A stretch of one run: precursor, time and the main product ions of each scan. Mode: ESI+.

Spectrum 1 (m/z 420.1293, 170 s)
'209.0807','4' '229.0481','4' '237.1043','4' '249.1053','5' '251.1232','4' '255.0507','4' '256.0603','59' '257.0564','6' '258.0473','4' '270.0392','4' '270.0763','3' '312.0869','100' '313.0930','11' '314.0969','6' '330.0958','3' '337.1157','4' '340.0815','4' '363.1842','4' '384.1087','27' '385.1107','9' '400.1241','3' '402.1175','75' '403.1218','21' '404.1230','7' '420.1293','23'

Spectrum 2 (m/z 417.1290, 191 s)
'255.1187','5' '256.0602','100' '257.0637','11' '282.0757','7' '310.0707','26' '311.0752','5' '328.0782','3' '399.1194','55' '400.1223','13' '417.1293','10'

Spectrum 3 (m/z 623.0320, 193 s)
'124.0391','5' '281.1410','5' '289.9395','4' '290.9287','5' '311.9468','4' '331.9518','6' '351.9632','5' '393.9671','15' '411.9825','5' '413.9754','8' '415.9719','10' '455.9861','15' '457.9864','4' '475.9944','15' '477.9907','24' '478.9872','4' '540.0063','72' '541.0079','9' '558.0159','23' '623.0312','100'

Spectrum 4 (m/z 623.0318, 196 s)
'245.9370','4' '289.9433','7' '291.9386','4' '329.9576','5' '331.9528','12' '351.9554','7' '353.9584','6' '393.9699','18' '395.9664','5' '413.9778','9' '415.9724','14' '455.9872','18' '475.9918','21' '477.9884','30' '478.9875','5' '540.0059','90' '541.0108','8' '558.0154','33' '559.0255','4' '623.0320','100'

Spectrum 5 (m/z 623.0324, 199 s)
'269.9334','3' '281.1389','4' '289.9412','5' '291.9385','4' '311.9434','3' '331.9554','7' '351.9623','5' '393.9695','14' '413.9759','6' '415.9738','9' '455.9879','10' '475.9943','15' '477.9893','25' '478.9930','3' '540.0066','77' '541.0068','9' '558.0164','22' '623.0314','100'

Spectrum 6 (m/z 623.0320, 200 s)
'269.9347','4' '290.9265','6' '331.9532','5' '351.9622','4' '353.9555','4' '363.1898','5' '393.9693','15' '413.9759','9' '415.9701','10' '455.9872','18' '457.9795','5' '475.9940','16' '477.9871','35' '478.9905','4' '540.0058','76' '541.0136','12' '558.0164','26' '623.0323','100'

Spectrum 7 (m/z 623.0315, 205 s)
'123.0805','4' '245.9379','4' '289.9459','5' '290.9250','4' '331.9567','10' '351.9606','5' '391.9742','5' '393.9694','17' '413.9773','8' '415.9727','10' '455.9877','12' '457.9823','4' '475.9932','14' '477.9901','30' '478.9832','4' '540.0053','78' '541.0103','8' '558.0190','24' '623.0328','100'

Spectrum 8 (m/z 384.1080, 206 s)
'83.0495','4' '111.0434','14' '241.0375','5' '256.0603','100' '257.0634','14' '274.0707','19'

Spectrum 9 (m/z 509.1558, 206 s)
'229.0498','4' '254.0815','3' '256.0605','55' '257.0625','11' '270.0772','8' '282.0748','4' '296.0544','18' '297.0587','4' '308.0562','3' '326.0652','24' '327.0690','5' '344.0739','7' '445.1400','4' '461.1359','10' '473.1324','5' '491.1444','100' '492.1477','32' '493.1478','5' '509.1554','30'

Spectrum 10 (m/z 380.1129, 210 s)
'123.0790','3' '319.0814','10' '329.0356','4' '344.0563','11' '345.0566','6' '347.0787','10' '362.0666','100' '362.1014','98' '363.0667','23' '363.1045','24' '364.0792','6'

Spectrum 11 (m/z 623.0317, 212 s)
'287.9436','4' '289.9426','4' '331.9546','9' '351.9611','4' '353.9537','4' '393.9695','18' '413.9725','10' '415.9713','11' '455.9872','13' '457.9821','6' '475.9919','19' '477.9896','25' '540.0066','86' '541.0117','10' '558.0153','25' '623.0308','100'

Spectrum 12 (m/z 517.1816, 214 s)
'123.0400','4' '256.0601','100' '257.0635','20' '267.1200','4' '368.0774','16' '369.0800','5' '457.1281','4' '499.1704','69' '500.1749','20' '501.1774','7' '517.1781','23'

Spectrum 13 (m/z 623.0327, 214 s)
'125.9907','6' '289.9399','6' '323.1471','5' '324.1764','6' '331.9500','7' '333.9482','4' '351.9600','7' '353.9572','4' '393.9705','17' '395.9681','4' '413.9738','7' '415.9707','8' '455.9831','10' '475.9950','14' '477.9885','27' '540.0062','77' '541.0083','6' '558.0189','23' '623.0322','100'

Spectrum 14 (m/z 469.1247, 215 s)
'241.0364','4' '256.0604','100' '257.0639','15' '282.0765','13' '451.1143','54' '452.1170','15' '469.1259','10'

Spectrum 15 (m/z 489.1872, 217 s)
'123.0408','3' '123.0780','4' '229.0478','7' '239.0565','6' '240.0645','6' '255.0495','4' '256.0599','100' '257.0623','13' '269.0695','3' '270.0760','32' '271.0803','6' '296.0564','62' '297.0592','12' '314.0674','9' '340.0851','6' '381.1437','8' '427.1509','39' '428.1522','16' '471.1763','76' '472.1789','16' '473.1828','7' '489.1876','43'

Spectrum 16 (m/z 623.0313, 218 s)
'267.9421','4' '331.9528','8' '351.9567','5' '353.9547','4' '393.9685','24' '413.9757','10' '415.9700','11' '416.9692','4' '455.9865','12' '457.9817','4' '475.9936','15' '477.9903','37' '478.9738','4' '540.0051','94' '541.0101','10' '558.0158','24' '623.0317','100'

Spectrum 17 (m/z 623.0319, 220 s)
'123.0389','4' '209.0769','4' '269.9353','4' '331.9541','6' '351.9568','7' '393.9691','10' '413.9761','9' '415.9714','9' '455.9865','17' '475.9939','14' '477.9899','34' '478.9918','7' '540.0067','71' '541.0084','9' '558.0152','24' '559.0191','5' '623.0320','100'

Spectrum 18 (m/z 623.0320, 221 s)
'97.0649','4' '181.0851','5' '209.0756','4' '289.9412','6' '305.1695','6' '309.1336','4' '331.9552','12' '337.2346','5' '351.9596','8' '393.9708','18' '413.9771','15' '415.9741','14' '455.9852','16' '475.9911','18' '477.9905','31' '478.9943','4' '540.0057','93' '541.0095','9' '558.0168','34' '559.0206','6' '623.0312','100'

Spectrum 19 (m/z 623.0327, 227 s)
'256.0609','5' '291.9405','5' '331.9523','8' '333.9492','5' '351.9568','5' '377.2094','9' '391.9730','4' '393.9713','22' '413.9770','10' '415.9727','8' '455.9858','19' '457.9829','7' '475.9929','17' '477.9886','38' '478.9893','4' '540.0068','89' '541.0123','13' '558.0182','32' '559.0179','4' '623.0314','100'

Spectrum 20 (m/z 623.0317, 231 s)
'289.9425','6' '331.9520','9' '351.9601','5' '353.9574','4' '393.9692','18' '413.9756','17' '415.9700','12' '455.9905','12' '457.9779','9' '475.9915','14' '477.9892','26' '540.0062','83' '541.0154','8' '558.0154','25' '623.0324','100'

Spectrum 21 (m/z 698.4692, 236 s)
'97.0652','13' '161.0920','14' '185.1280','28' '197.0795','16' '213.1596','15' '255.1198','12' '280.2265','20' '308.2224','100' '309.2223','12' '325.1652','12' '326.2323','29' '341.2099','15' '363.1878','32' '379.2963','12' '385.1827','12' '389.2790','18' '397.3077','17' '407.2893','67' '408.2945','23' '425.2987','42' '426.3014','12' '520.3741','24' '538.3878','26' '591.4107','20' '609.4202','18' '680.4630','47' '681.4593','15' '698.4690','27'

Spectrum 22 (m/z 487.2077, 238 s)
'256.0603','100' '257.0631','16' '338.1010','5' '352.1179','3' '469.1973','43' '470.2013','14' '487.2079','19'

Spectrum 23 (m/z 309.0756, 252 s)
'95.0853','4' '107.0860','6' '109.0989','4' '119.0830','3' '121.0994','4' '123.0797','12' '159.1169','4' '237.0560','5' '238.0646','6' '265.0494','52' '266.0566','25' '267.0563','3' '281.0817','8' '293.0447','9' '294.0534','100' '295.0589','16' '309.0754','50'

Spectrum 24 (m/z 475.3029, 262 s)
'207.0993','4' '208.1427','4' '291.1937','9' '387.2873','100' '388.2907','26' '389.2963','3' '413.3028','11' '414.3073','4' '475.3040','48'

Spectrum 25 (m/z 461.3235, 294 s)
'95.0480','10' '95.0856','10' '99.0431','7' '101.0612','5' '105.0709','6' '107.0842','8' '109.1001','8' '121.1006','11' '123.0428','6' '123.0809','10' '133.1010','8' '135.0794','6' '135.1161','7' '147.0805','8' '147.1131','8' '149.1317','7' '151.1525','5' '159.1174','9' '161.1019','7' '169.0849','7' '171.1143','6' '173.1314','10' '189.1268','6' '201.1586','5' '203.1807','6' '277.1755','7' '459.2960','5' '461.3228','100'

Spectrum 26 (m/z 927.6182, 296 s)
'223.0937','4' '235.2061','3' '371.2922','52' '372.2953','13' '475.3038','100' '476.3064','28' '477.3095','5'

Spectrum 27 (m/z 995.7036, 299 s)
'235.2050','4' '431.3161','13' '432.3191','5' '457.3342','5' '489.3550','6' '507.3299','100' '508.3327','58' '509.3378','13' '515.0994','3' '517.3533','8' '533.3409','4'

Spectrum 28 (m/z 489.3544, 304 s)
'97.0638','10' '99.0436','10' '109.0656','11' '109.0985','12' '113.0609','7' '121.0995','18' '123.0418','9' '123.0782','17' '125.0603','13' '135.1140','9' '145.1009','10' '147.1147','8' '155.0709','8' '159.1126','12' '163.1485','7' '169.0842','9' '181.0853','7' '183.0651','7' '197.0782','9' '209.0806','9' '291.1926','9' '305.2072','10' '371.2925','17' '372.2980','9' '425.3056','9' '431.2735','12' '487.3398','9' '489.3551','100'

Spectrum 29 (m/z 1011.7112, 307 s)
'455.3502','13' '456.3537','4' '517.3510','100' '518.3541','30' '519.3571','6'

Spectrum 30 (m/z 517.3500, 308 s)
'192.1486','3' '287.1998','10' '359.2578','3' '455.3504','100' '456.3535','30' '457.3593','5' '499.3409','4' '517.3511','38'

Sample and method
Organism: Acrophialophora levis
MS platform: impact HD
Preparation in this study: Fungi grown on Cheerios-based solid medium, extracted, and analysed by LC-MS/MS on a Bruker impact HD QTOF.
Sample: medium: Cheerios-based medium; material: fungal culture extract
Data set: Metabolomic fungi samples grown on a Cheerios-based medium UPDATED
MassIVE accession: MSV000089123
